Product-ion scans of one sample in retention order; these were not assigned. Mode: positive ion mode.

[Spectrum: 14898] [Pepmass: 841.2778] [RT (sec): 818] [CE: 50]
m/z        Rel. Int.
419.363    496
553.302    490
654.365    660
750.456    520
767.427    999

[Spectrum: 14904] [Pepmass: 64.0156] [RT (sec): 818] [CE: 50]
m/z        Rel. Int.
40.115     814
40.793     910
42.627     904
50.887     875
51.472     999
51.642     870
59.620     835
60.415     994
61.301     824
62.455     871

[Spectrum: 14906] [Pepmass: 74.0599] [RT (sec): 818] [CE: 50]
m/z        Rel. Int.
46.065     999
74.060     84

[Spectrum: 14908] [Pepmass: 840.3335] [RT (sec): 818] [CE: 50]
m/z        Rel. Int.
110.071    999
120.081    246
136.075    175
169.979    150

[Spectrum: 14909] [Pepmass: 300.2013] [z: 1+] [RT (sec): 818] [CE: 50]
m/z        Rel. Int.
59.051     833
64.180     797
79.358     893
83.241     727
89.060     999
129.904    797

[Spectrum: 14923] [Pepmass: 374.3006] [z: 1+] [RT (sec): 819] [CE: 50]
m/z        Rel. Int.
54.205     888
74.806     879
80.842     793
98.451     786
175.498    762
214.470    745
218.407    859
228.414    999
245.803    832
276.379    741

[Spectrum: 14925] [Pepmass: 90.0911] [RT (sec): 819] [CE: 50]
m/z        Rel. Int.
44.049     999
52.024     71
72.081     423
90.091     331

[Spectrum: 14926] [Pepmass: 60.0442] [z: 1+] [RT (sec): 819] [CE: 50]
m/z        Rel. Int.
42.034     29
43.018     341
60.044     999

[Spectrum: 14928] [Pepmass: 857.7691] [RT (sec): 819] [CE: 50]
m/z        Rel. Int.
458.664    883
852.077    999

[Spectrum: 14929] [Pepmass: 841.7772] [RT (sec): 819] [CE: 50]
m/z        Rel. Int.
524.246    909
553.301    999
767.440    939

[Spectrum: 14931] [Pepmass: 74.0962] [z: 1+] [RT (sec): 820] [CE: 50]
m/z        Rel. Int.
46.065     112
74.096     999

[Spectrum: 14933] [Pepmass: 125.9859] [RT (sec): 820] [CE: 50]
m/z        Rel. Int.
54.657     673
84.960     775
108.045    999
121.384    686

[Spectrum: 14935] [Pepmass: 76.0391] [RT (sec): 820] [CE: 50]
m/z        Rel. Int.
40.381     665
69.275     605
76.039     999

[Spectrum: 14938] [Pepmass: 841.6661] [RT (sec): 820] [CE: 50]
m/z        Rel. Int.
494.270    532
654.355    999
753.422    645
767.450    927

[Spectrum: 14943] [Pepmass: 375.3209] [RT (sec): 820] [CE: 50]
m/z        Rel. Int.
132.342    999
133.044    888
146.039    887
197.778    859
215.351    828

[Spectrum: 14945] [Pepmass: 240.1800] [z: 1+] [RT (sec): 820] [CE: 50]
m/z        Rel. Int.
62.032     823
68.873     999
71.709     832
72.801     861
85.772     867
145.727    845

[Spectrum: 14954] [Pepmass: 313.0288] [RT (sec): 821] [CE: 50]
m/z        Rel. Int.
160.908    641
228.427    999
295.020    892

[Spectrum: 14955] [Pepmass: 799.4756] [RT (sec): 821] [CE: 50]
m/z        Rel. Int.
414.087    938
427.733    898
467.413    965
469.006    947
567.479    879
584.355    999
622.881    894
666.757    866
747.116    947
786.919    982

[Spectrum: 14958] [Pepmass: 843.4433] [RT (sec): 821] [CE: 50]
m/z        Rel. Int.
674.378    919
821.247    999

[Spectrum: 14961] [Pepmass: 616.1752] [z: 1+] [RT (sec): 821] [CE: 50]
m/z        Rel. Int.
196.225    163
311.705    145
357.694    142
483.124    195
497.142    453
498.151    751
557.163    829
583.574    179
616.171    999

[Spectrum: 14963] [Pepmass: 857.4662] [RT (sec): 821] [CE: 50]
m/z        Rel. Int.
801.258    999

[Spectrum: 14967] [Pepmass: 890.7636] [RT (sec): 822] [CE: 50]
m/z        Rel. Int.
409.231    360
412.222    423
553.305    681
578.905    407
637.340    535
654.354    790
655.362    517
767.446    999
772.922    595

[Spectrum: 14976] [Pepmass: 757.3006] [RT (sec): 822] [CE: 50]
m/z        Rel. Int.
532.013    999

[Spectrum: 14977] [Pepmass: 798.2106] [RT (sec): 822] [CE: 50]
m/z        Rel. Int.
84.081     558
86.096     555
110.071    999
120.081    338
124.863    281
306.668    301

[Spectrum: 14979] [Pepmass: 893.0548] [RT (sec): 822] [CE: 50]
m/z        Rel. Int.
1040.155   899
1364.281   999
2832.638   782

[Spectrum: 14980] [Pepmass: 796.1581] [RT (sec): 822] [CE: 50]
m/z        Rel. Int.
94.070     327
99.024     330
109.976    366
110.071    999
118.109    330
129.102    348
175.929    345
621.106    347

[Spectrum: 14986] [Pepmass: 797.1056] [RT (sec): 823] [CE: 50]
m/z        Rel. Int.
432.380    802
489.022    831
521.672    999
654.359    948

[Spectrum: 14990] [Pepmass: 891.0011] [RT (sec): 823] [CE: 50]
m/z        Rel. Int.
479.267    472
654.365    997
767.453    999
772.936    507
820.473    687
866.539    636
888.888    602

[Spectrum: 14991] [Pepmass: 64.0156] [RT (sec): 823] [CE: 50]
m/z        Rel. Int.
58.818     714
61.258     999

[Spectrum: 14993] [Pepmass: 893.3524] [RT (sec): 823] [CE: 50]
m/z        Rel. Int.
409.434    933
553.013    812
693.708    958
875.448    999

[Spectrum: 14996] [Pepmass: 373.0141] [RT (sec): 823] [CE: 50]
m/z        Rel. Int.
52.055     711
84.631     779
95.274     828
228.415    999
256.791    771

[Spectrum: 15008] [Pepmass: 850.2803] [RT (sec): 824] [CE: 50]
m/z        Rel. Int.
92.028     269
94.184     297
100.471    288
110.071    999
120.081    386

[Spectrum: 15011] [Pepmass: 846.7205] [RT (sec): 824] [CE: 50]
m/z        Rel. Int.
101.885    195
110.071    999
120.082    270
121.103    204
129.102    237
139.904    223
339.328    195
519.935    238

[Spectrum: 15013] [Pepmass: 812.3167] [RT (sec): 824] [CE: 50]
m/z        Rel. Int.
115.869    745
228.436    999
356.910    802

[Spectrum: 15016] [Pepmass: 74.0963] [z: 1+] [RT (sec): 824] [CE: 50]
m/z        Rel. Int.
46.065     109
74.096     999

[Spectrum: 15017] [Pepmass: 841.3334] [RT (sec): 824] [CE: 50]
m/z        Rel. Int.
467.189    733
622.335    569
654.357    999
655.366    838
749.445    964

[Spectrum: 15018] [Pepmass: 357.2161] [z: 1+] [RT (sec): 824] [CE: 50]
m/z        Rel. Int.
58.065     582
168.069    455
225.126    999
273.746    79

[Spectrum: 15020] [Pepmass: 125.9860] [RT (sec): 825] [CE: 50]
m/z        Rel. Int.
81.032     670
84.960     727
108.045    999
110.126    662

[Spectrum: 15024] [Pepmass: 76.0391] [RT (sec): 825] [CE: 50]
m/z        Rel. Int.
43.277     418
45.693     402
47.859     429
51.546     494
58.259     410
76.039     999

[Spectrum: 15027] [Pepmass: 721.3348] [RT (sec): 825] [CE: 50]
m/z        Rel. Int.
86.096     466
110.071    999
114.001    350
129.102    538
210.840    309
273.898    299

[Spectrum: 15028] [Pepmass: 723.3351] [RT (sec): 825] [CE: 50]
m/z        Rel. Int.
86.096     678
110.071    999
495.817    658
668.017    455

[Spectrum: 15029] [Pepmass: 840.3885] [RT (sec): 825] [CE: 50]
m/z        Rel. Int.
110.071    999
120.081    259
122.082    127
129.068    132
129.103    340
630.690    148
702.313    160
829.485    155

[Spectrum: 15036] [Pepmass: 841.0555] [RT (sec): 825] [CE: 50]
m/z        Rel. Int.
654.363    898
760.172    444
767.441    999
791.414    468

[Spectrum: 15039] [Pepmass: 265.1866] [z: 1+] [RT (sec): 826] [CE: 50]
m/z        Rel. Int.
79.393     678
83.297     815
107.992    717
147.314    999
158.499    814
165.829    794
170.229    788
228.431    891

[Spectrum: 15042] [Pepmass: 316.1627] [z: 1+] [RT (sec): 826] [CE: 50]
m/z        Rel. Int.
228.416    999
236.515    995

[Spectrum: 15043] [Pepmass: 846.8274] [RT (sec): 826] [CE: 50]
m/z        Rel. Int.
98.700     224
110.071    999
120.081    395
150.365    216
264.909    234

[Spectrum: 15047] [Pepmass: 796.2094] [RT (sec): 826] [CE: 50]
m/z        Rel. Int.
87.917     559
110.071    999
129.102    574
247.026    434

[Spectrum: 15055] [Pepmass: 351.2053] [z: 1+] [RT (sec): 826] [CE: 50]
m/z        Rel. Int.
79.001     460
157.133    736
162.096    500
221.095    999
351.207    853

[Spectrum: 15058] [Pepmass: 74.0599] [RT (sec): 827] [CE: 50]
m/z        Rel. Int.
46.065     999
74.060     79

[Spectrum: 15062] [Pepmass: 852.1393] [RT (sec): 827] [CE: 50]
m/z        Rel. Int.
110.071    999
120.081    638
129.102    625
208.509    521
228.428    511

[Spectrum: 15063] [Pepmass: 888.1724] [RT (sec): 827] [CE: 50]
m/z        Rel. Int.
106.581    805
114.013    983
762.914    999

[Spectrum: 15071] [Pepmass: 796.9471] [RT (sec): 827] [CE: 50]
m/z        Rel. Int.
410.597    540
654.351    579
767.440    999
780.957    592

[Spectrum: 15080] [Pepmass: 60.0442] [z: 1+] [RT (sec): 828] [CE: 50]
m/z        Rel. Int.
42.034     26
43.018     341
60.044     999

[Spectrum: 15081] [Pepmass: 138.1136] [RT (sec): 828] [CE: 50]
m/z        Rel. Int.
74.074     197
74.078     999
105.841    213
120.023    208

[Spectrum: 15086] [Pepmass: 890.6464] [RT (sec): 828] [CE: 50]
m/z        Rel. Int.
553.311    700
637.344    411
654.358    980
655.371    340
708.318    326
767.447    999
772.930    402
866.491    365

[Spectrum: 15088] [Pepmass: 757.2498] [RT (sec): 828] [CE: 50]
m/z        Rel. Int.
470.566    946
471.028    819
508.052    862
514.755    833
551.330    921
581.620    849
628.547    861
651.479    999
657.211    898
657.378    998

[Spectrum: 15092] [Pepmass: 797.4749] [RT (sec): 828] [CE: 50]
m/z        Rel. Int.
638.732    648
693.393    894
779.895    999

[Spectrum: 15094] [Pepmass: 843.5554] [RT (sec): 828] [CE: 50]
m/z        Rel. Int.
443.858    828
467.908    842
484.522    999
506.911    841
516.356    838
529.688    799
552.118    789
599.795    946
652.714    787
725.639    857

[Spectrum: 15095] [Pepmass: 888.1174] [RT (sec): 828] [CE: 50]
m/z        Rel. Int.
110.071    999
154.957    622
166.104    776
202.894    692
306.010    616

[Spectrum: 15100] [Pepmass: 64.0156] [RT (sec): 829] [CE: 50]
m/z        Rel. Int.
41.004     999
47.671     991

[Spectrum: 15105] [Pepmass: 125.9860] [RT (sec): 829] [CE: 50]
m/z        Rel. Int.
83.933     486
84.960     596
90.766     456
95.511     519
108.045    999

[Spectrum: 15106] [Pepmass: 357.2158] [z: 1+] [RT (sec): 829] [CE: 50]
m/z        Rel. Int.
59.261     899
90.376     849
96.898     851
102.430    791
120.426    859
131.888    800
210.706    999

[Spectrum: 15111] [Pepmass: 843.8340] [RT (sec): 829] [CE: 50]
m/z        Rel. Int.
843.810    999
894.597    490
4110.502   643

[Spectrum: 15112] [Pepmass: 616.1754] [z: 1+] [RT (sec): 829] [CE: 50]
m/z        Rel. Int.
318.349    124
341.156    150
376.302    149
497.146    385
498.150    958
557.159    606
616.173    999

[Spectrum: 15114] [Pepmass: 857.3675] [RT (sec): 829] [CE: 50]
m/z        Rel. Int.
687.888    999

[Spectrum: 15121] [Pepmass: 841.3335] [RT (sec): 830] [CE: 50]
m/z        Rel. Int.
554.295    497
654.361    956
655.365    734
749.445    567
767.445    999

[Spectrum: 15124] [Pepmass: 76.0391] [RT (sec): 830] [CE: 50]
m/z        Rel. Int.
44.565     509
76.039     999

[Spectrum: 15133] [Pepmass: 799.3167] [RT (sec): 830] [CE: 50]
m/z        Rel. Int.
563.301    999
685.361    966

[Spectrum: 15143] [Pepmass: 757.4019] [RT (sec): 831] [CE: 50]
m/z        Rel. Int.
413.678    879
422.898    905
440.827    886
450.501    947
451.713    898
456.738    898
518.313    874
527.388    966
659.378    838
692.076    999

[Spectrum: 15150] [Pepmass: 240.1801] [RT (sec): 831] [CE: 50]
m/z        Rel. Int.
57.212     999
146.819    983

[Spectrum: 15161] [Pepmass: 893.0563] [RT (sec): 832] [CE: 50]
m/z        Rel. Int.
957.108    834
1278.862   969
2883.293   775
3924.218   999

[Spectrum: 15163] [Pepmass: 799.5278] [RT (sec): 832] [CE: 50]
m/z        Rel. Int.
581.105    875
777.708    999

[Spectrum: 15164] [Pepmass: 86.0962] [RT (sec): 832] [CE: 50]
m/z        Rel. Int.
86.097     999

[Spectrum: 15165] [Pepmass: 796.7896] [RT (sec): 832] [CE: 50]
m/z        Rel. Int.
795.742    999
1583.831   870

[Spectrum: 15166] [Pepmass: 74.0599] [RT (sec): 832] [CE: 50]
m/z        Rel. Int.
46.065     999
74.060     88

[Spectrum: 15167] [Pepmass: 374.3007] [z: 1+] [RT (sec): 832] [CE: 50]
m/z        Rel. Int.
62.064     862
113.138    927
128.166    989
186.885    999
201.172    947
277.846    931

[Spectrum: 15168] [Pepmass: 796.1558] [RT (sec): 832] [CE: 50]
m/z        Rel. Int.
84.081     999
86.096     299
110.071    987
120.081    352
129.102    367
295.356    311

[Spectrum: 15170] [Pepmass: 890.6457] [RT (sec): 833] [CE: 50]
m/z        Rel. Int.
405.223    293
467.183    317
553.303    346
637.321    303
654.356    740
655.360    356
767.445    999
768.440    474
772.415    560
866.520    372

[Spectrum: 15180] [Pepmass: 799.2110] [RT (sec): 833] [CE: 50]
m/z        Rel. Int.
762.141    999

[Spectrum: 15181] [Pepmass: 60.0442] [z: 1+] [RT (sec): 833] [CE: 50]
m/z        Rel. Int.
42.034     28
43.018     372
45.719     10
60.044     999

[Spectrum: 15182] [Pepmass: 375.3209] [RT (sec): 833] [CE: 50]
m/z        Rel. Int.
56.356     953
59.223     807
106.503    888
149.425    989
157.667    887
228.431    999

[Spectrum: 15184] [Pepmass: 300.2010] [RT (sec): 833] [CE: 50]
m/z        Rel. Int.
68.793     999
73.553     932
84.128     767
85.747     763
143.128    867
176.543    885
197.641    748
237.468    744
243.020    710

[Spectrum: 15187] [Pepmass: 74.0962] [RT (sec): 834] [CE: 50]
m/z        Rel. Int.
46.065     111
74.096     999

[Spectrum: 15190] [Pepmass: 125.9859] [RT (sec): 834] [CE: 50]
m/z        Rel. Int.
42.766     799
46.704     680
108.045    999

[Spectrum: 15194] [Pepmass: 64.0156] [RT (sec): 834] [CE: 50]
m/z        Rel. Int.
40.714     945
42.986     855
57.954     934
58.010     999

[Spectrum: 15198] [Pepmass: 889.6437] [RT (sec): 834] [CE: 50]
m/z        Rel. Int.
100.918    201
110.071    999
129.103    203
210.156    204

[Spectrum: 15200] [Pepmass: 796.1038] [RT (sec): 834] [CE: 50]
m/z        Rel. Int.
86.096     509
110.071    999
205.245    391
375.139    372

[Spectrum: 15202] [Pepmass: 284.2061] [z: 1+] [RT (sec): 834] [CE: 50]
m/z        Rel. Int.
54.154     846
78.682     937
90.567     999
117.640    908

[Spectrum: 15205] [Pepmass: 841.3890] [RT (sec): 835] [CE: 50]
m/z        Rel. Int.
400.163    439
476.263    649
553.315    669
654.359    968
749.449    610
767.446    999

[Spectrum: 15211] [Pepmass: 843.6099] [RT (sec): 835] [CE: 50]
m/z        Rel. Int.
427.058    970
442.408    846
467.793    830
509.289    851
561.282    891
601.985    820
738.079    889
741.605    814
757.436    895
767.422    999

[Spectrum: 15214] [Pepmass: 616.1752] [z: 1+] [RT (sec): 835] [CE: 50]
m/z        Rel. Int.
195.803    87
330.178    99
482.113    159
497.140    533
498.148    590
541.774    109
557.158    713
616.174    999

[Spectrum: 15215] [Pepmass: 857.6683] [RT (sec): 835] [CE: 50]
m/z        Rel. Int.
931.646    788
1848.124   999

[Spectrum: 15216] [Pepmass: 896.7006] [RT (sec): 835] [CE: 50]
m/z        Rel. Int.
417.895    943
640.908    999

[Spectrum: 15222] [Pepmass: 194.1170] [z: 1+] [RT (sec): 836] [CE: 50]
m/z        Rel. Int.
47.919     80
58.065     367
107.049    300
135.044    999
194.118    499

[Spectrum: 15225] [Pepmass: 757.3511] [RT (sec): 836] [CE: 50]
m/z        Rel. Int.
417.114    795
485.944    999
543.369    869
673.946    899

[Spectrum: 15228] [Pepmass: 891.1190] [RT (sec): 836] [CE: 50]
m/z        Rel. Int.
506.169    314
515.278    385
553.300    372
613.373    356
637.323    577
654.361    999
767.447    875
772.427    638
840.427    383
883.001    505

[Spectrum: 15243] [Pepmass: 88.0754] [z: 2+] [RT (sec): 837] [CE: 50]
m/z        Rel. Int.
43.018     263
43.054     89
46.611     73
60.882     87
70.065     476
70.750     70
71.091     78
88.076     999
90.850     75
131.155    75

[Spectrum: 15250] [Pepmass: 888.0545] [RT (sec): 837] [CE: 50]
m/z        Rel. Int.
626.041    933
660.108    951
882.986    999

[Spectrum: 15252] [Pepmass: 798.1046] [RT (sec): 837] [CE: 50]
m/z        Rel. Int.
84.081     700
86.096     350
110.071    999
120.081    304

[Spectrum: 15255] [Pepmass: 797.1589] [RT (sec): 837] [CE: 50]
m/z        Rel. Int.
413.199    562
416.612    435
446.649    571
467.193    627
484.293    499
654.353    999
667.366    548
767.437    697

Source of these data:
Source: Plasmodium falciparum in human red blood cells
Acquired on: Thermo Orbitrap Exploris 240
Time: 12 h
Treatment: vehicle (DMSO)
Health: infected
Material: red blood cells
Strain: PfD7-GFP
This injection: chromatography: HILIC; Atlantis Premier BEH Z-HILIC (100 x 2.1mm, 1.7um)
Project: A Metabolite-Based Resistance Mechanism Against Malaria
